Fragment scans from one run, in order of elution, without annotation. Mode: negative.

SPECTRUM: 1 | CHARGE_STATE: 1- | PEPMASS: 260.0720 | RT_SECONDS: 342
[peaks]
61.9872=999
196.0677=78

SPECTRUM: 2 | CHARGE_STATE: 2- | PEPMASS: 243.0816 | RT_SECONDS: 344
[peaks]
106.8136=114
134.4517=96
137.3275=106
178.2438=125
191.5343=105
197.0754=999
233.1971=123
261.1855=98

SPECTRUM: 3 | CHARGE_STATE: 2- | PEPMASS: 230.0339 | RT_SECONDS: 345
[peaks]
81.7514=58
113.6266=51
122.0240=62
137.0347=59
152.0460=214
164.2020=52
194.0567=999
248.9320=54

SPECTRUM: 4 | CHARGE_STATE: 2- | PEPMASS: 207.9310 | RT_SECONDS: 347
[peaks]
87.9242=917
88.9321=92
101.9397=66
103.9192=999
104.9274=137
105.9348=108
106.9427=64
118.9425=76
123.9452=67
145.9298=65
179.9359=238

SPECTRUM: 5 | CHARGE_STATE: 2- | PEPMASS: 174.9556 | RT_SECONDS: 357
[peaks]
116.9276=42
118.9653=195
146.9604=999
174.9556=117

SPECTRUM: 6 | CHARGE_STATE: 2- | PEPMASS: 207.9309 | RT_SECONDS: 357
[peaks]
87.9242=771
88.9320=75
101.9395=42
103.9191=999
104.9271=114
105.9348=79
106.9429=68
118.9429=61
123.9456=84
145.9296=41
179.9355=188

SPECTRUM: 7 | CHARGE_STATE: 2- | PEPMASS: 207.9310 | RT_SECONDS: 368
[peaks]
87.9242=940
88.9321=78
103.9192=999
104.9272=134
105.9349=120
106.9424=73
118.9429=54
123.9453=73
145.9300=50
179.9359=215

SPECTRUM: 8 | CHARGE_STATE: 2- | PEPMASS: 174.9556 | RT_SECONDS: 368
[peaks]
118.9652=197
146.9604=999
174.9555=106

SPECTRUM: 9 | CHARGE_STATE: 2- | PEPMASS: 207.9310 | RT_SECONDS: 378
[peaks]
87.9243=754
88.9320=68
103.9192=999
104.9273=116
105.9347=74
106.9425=60
118.9425=55
123.9451=77
145.9296=64
179.9358=190

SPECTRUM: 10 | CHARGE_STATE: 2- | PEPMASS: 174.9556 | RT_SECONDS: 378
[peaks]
116.9276=42
118.9653=186
146.9604=999
174.9556=107

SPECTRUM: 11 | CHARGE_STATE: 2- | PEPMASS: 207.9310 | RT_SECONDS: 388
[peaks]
87.9242=840
88.9321=85
103.9192=999
104.9268=126
105.9349=109
106.9430=45
118.9428=48
123.9455=79
145.9299=68
179.9357=233

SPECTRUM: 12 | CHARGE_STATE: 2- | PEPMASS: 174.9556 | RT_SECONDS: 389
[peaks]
116.9275=41
118.9653=193
146.9604=999
174.9557=105

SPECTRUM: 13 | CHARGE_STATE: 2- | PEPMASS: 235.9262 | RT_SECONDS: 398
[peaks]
87.9242=672
88.9321=269
90.9477=48
101.9398=171
102.9477=394
103.9192=999
104.9270=62
105.9350=49
106.9424=94
145.9298=325
146.9377=452
164.9300=96
190.9277=146

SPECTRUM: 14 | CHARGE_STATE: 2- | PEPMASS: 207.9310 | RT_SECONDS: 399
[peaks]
87.9243=845
88.9319=86
103.9192=999
104.9272=161
105.9348=104
106.9422=55
118.9427=71
123.9451=78
161.9248=50
179.9352=249

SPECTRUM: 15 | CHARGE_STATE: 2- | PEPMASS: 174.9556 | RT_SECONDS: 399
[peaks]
118.9653=180
146.9604=999
174.9556=108

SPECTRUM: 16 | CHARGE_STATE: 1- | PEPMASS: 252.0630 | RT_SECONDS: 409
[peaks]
92.0257=100
108.0209=46
122.0238=791
150.0190=402
166.0147=45
178.0255=999
252.0626=197

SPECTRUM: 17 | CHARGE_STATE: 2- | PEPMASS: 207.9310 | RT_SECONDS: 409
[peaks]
87.9242=902
88.9320=97
101.9402=45
103.9191=999
104.9269=125
105.9349=117
106.9425=52
118.9429=59
123.9450=63
179.9356=179

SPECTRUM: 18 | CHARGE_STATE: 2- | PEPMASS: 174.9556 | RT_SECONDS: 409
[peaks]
116.9275=40
118.9654=181
146.9604=999
174.9556=105

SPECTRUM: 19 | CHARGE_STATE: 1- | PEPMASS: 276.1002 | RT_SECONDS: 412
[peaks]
61.9872=999
212.0956=42

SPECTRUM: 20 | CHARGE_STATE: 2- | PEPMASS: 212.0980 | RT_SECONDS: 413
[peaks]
122.0237=18
137.0348=402
138.0415=26
152.0456=36
153.0519=105
165.0962=24
168.0850=88
169.0916=264
170.0977=34
178.0255=16
194.0873=23
212.0977=999

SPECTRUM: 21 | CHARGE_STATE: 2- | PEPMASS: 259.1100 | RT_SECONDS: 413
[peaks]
50.1187=117
56.9454=118
61.9342=115
80.4129=124
129.7676=120
213.1037=999

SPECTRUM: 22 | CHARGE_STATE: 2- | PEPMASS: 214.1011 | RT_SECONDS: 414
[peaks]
123.0273=71
137.0348=528
138.0386=999
139.0444=90
153.0518=187
154.0559=352
167.1060=59
169.0916=88
170.0955=565
171.1012=900
179.0288=56
195.0900=77
196.0958=64

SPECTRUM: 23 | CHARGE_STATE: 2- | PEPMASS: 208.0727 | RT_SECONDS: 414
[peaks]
122.0244=21
137.0348=470
152.0457=211
165.0662=409
190.0616=43
208.0726=999

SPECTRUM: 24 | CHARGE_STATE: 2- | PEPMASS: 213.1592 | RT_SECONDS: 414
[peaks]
107.0364=41
122.0238=57
137.0348=999
138.0412=85
153.0521=352
169.0915=334
170.0978=733
195.0933=53

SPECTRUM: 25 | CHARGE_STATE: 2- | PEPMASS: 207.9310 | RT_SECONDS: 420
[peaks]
87.9242=987
88.9319=87
99.2497=40
101.9400=45
103.9192=999
104.9271=143
105.9348=58
106.9425=42
118.9427=66
122.0236=54
123.9454=61
137.0348=704
141.7686=45
145.9302=79
152.0457=345
165.0663=590
179.9359=259
190.0597=71

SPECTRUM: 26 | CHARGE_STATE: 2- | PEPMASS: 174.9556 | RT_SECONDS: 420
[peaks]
118.9653=207
146.9604=999
174.9556=106

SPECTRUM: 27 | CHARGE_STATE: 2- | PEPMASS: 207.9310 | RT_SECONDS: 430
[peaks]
87.9242=856
88.9319=82
101.9395=59
103.9192=999
104.9271=110
105.9349=98
106.9426=65
123.9454=96
145.9301=60
179.9364=186

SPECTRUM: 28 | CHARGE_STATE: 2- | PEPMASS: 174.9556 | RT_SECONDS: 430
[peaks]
118.9653=195
146.9603=999
174.9554=106

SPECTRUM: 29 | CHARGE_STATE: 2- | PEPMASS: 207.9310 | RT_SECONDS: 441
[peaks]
87.9242=899
88.9320=85
103.9192=999
104.9270=111
105.9347=97
106.9425=53
118.9426=81
123.9458=81
145.9305=51
166.0606=47
179.9359=190

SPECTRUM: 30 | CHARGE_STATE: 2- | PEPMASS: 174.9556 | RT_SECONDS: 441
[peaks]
118.9652=197
146.9604=999
174.9555=113

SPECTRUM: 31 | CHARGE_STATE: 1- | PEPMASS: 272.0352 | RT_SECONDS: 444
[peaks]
152.0220=176
215.9844=999
272.0352=618

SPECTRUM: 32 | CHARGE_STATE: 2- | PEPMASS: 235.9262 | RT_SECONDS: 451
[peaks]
87.9242=640
88.9318=223
90.9476=77
101.9397=225
102.9478=309
103.9192=999
105.9347=60
106.9425=79
145.9301=357
146.9377=387
164.9303=102
190.9274=99

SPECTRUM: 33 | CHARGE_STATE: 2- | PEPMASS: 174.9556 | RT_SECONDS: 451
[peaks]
118.9652=211
146.9604=999
174.9557=109

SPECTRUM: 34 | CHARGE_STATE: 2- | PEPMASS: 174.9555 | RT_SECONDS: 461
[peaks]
118.9653=194
146.9604=999
174.9556=118

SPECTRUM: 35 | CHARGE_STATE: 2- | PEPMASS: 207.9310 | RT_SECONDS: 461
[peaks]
87.9242=894
88.9322=116
103.9192=999
104.9271=132
105.9348=76
106.9426=77
118.9424=63
123.9453=84
145.9303=78
166.0616=49
179.9357=238
187.5424=40

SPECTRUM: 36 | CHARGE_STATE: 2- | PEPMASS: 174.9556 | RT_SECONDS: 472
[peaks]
118.9653=168
146.9604=999
174.9555=103

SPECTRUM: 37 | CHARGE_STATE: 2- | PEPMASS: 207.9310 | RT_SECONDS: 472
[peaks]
59.7532=40
87.9243=865
88.9321=100
90.9471=49
101.9398=41
103.9192=999
104.9272=114
105.9350=114
106.9429=79
118.9430=72
123.9457=83
145.9301=42
166.0614=51
179.9358=236

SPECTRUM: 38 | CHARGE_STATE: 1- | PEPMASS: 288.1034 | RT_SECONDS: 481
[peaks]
61.9872=999

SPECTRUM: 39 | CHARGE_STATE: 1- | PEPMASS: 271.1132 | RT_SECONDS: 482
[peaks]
92.9679=123
108.9650=96
137.0344=210
225.1075=999

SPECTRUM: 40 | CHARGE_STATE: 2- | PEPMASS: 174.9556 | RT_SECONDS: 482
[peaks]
118.9653=192
146.9604=999
174.9558=99

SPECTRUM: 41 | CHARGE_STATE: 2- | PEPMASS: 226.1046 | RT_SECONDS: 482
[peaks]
108.0400=40
137.0348=758
138.0385=999
152.0454=68
153.0491=86
182.1012=58
183.1044=396
208.0996=74

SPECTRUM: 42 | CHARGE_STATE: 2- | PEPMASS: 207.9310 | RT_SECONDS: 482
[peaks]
87.9242=759
88.9319=114
103.9192=999
104.9268=147
105.9344=104
106.9423=79
118.9424=76
123.9452=97
166.0609=43
179.9356=231

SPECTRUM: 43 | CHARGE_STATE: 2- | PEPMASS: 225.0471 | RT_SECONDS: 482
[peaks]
137.0348=999
152.0455=119
182.1010=292
207.0966=45

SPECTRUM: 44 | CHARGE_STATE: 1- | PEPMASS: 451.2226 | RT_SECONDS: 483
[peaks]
113.9648=88
137.0345=208
145.1406=89
151.9811=89
225.1067=999
229.7622=78
243.0549=89
255.0914=86
315.1904=85

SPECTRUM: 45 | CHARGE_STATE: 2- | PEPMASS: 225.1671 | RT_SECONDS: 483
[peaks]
137.0348=999
152.0454=110
182.1010=300

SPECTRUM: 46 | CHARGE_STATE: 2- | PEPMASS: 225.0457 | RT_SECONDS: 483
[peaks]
137.0347=999
152.0455=102
182.1009=302
207.0964=44

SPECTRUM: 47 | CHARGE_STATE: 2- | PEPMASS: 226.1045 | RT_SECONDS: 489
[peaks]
122.0232=49
123.0274=74
137.0348=685
138.0386=999
152.0455=314
152.0573=42
153.0493=484
153.0610=76
179.1087=43
182.1010=97
183.1044=615
208.0999=78

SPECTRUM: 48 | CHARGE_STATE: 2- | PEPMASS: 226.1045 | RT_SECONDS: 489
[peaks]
108.0405=42
123.0271=78
137.0348=682
138.0385=999
152.0456=362
153.0488=499
153.0611=91
154.0671=50
179.1095=56
182.1010=100
183.1044=669
208.0995=109

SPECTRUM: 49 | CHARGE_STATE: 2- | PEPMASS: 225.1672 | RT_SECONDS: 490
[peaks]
107.0366=54
122.0239=53
137.0348=999
150.0187=42
152.0456=557
182.1007=385
207.0968=74

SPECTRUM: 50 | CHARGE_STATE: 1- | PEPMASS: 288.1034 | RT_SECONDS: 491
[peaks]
61.9872=999

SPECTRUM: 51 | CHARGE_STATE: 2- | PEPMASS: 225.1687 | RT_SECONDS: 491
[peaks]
107.0366=44
122.0234=58
137.0348=999
152.0455=528
152.0574=90
178.0252=41
182.1010=413
207.0970=61

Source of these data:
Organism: Homo sapiens
MS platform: Thermo Q Exactive HF hybrid Orbitrap
Time: infancy
Method: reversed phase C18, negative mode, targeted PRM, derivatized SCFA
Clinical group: no peanut allergy
Material: stool
This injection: treatment: control_infant; chromatography: Reversed phase; Acquity BEH C18 (150 x 2mm, 1.7um)
Title: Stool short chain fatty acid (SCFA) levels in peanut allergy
